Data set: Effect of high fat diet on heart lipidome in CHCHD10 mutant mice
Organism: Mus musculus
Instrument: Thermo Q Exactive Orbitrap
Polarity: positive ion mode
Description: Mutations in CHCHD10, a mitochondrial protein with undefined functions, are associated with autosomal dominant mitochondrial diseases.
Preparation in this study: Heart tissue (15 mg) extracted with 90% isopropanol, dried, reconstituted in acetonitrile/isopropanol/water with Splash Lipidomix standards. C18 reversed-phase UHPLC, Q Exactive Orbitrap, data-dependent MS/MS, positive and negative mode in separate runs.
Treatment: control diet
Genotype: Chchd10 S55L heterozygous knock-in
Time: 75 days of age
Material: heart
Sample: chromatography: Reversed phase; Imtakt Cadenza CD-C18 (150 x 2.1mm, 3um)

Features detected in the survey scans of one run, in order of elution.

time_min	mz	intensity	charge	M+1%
21.69	726.624	4.7e5	-	-
21.69	618.617	2.8e5	-	-
21.69	743.705	2.7e5	1	63
21.69	859.250	2.6e5	-	-
21.69	904.758	2.5e5	1	90
21.71	853.654	3.5e6	1	54
21.71	922.659	2.1e6	1	55
21.71	838.182	1.2e6	-	-
21.71	1024.765	5.6e5	-	-
21.71	652.536	4.4e5	-	-
21.71	897.640	4.2e5	1	50
21.71	611.541	4.2e5	-	-
21.71	896.638	4.1e5	-	-
21.71	938.633	2.6e5	-	-
21.71	836.640	2.4e5	-	-
21.71	790.669	2.4e5	-	-
21.71	930.774	2.3e5	-	-
21.73	760.620	1.4e6	1	46
21.73	905.670	7.1e5	1	62
21.73	782.603	5.9e5	-	-
21.73	1024.615	2.5e5	-	-
21.75	647.559	1.5e6	1	44
21.75	598.559	4.3e5	-	-
21.75	895.639	4.1e5	-	-
21.75	734.601	3.8e5	-	-
21.75	768.628	3.7e5	1	67
21.75	363.289	3.4e5	-	-
21.75	667.596	2.7e5	-	-
21.77	685.516	1.6e6	1	49
21.77	600.555	3.2e5	-	-
21.77	924.665	3.2e5	-	-
21.77	914.617	3.0e5	1	54
21.77	1007.637	2.4e5	1	73
21.77	1054.789	2.3e5	-	-
21.77	438.379	2.3e5	-	-
21.79	670.576	3.0e6	1	49
21.79	646.577	1.6e6	1	33
21.79	385.273	1.5e6	1	26
21.79	675.532	1.1e6	1	49
21.79	651.532	9.9e5	-	-
21.79	892.675	6.9e5	1	56
21.79	740.642	6.2e5	1	54
21.79	676.586	5.6e5	1	53
21.79	691.505	3.7e5	1	63
21.79	591.535	3.3e5	-	-
21.81	626.571	1.3e6	1	41
21.81	681.543	2.5e5	-	-
21.83	666.639	2.1e6	1	45
21.83	652.587	1.7e6	1	46
21.83	389.305	9.5e5	1	25
21.83	657.543	8.8e5	-	-
21.83	688.621	8.3e5	1	50
21.83	631.527	8.2e5	-	-
21.83	766.656	7.7e5	1	59
21.83	828.647	6.8e5	1	55
21.83	850.674	3.6e5	-	-
21.83	1076.791	2.7e5	1	65
21.85	580.639	2.1e6	1	45
21.85	792.671	7.0e5	1	52
21.85	1112.891	2.4e5	1	77
21.87	596.598	3.1e6	1	41
21.87	618.579	7.1e5	1	47
21.87	784.665	5.0e5	1	59
21.87	810.682	2.7e5	1	46
21.89	721.574	5.2e5	1	54
21.89	824.614	4.1e5	1	51
21.89	662.605	3.5e5	1	45
21.89	874.626	2.4e5	-	-
21.91	716.618	1.4e6	1	47
21.91	802.632	1.3e6	1	51
21.91	852.647	1.2e6	-	-
21.91	640.623	1.2e6	1	48
21.91	711.532	5.1e5	1	52
21.91	714.604	4.6e5	1	64
21.91	678.603	3.7e5	1	38
21.91	773.654	3.4e5	1	56
21.91	776.615	2.8e5	1	60
21.93	677.548	2.6e6	1	46
21.93	695.558	2.3e6	1	50
21.93	660.629	1.3e6	1	41
21.93	695.701	9.3e5	1	39
21.93	652.634	6.8e5	1	46
21.93	693.519	5.1e5	1	38
21.93	682.611	5.0e5	1	56
21.95	655.566	4.5e6	1	43
21.95	672.592	3.6e6	1	44
21.95	709.717	1.1e6	1	52
21.95	832.676	8.0e5	1	57
21.95	637.555	7.4e5	-	-
21.95	628.553	3.4e5	-	-
21.95	715.558	3.2e5	1	42
21.95	614.559	3.0e5	-	-
21.95	808.650	2.6e5	-	-
21.97	653.548	1.8e6	1	35
21.97	858.693	1.5e6	1	55
21.97	797.454	4.3e5	1	43
21.97	572.576	4.0e5	1	52
21.97	654.568	4.0e5	-	-
21.97	1195.814	2.9e5	1	63
21.99	818.718	2.5e6	1	28
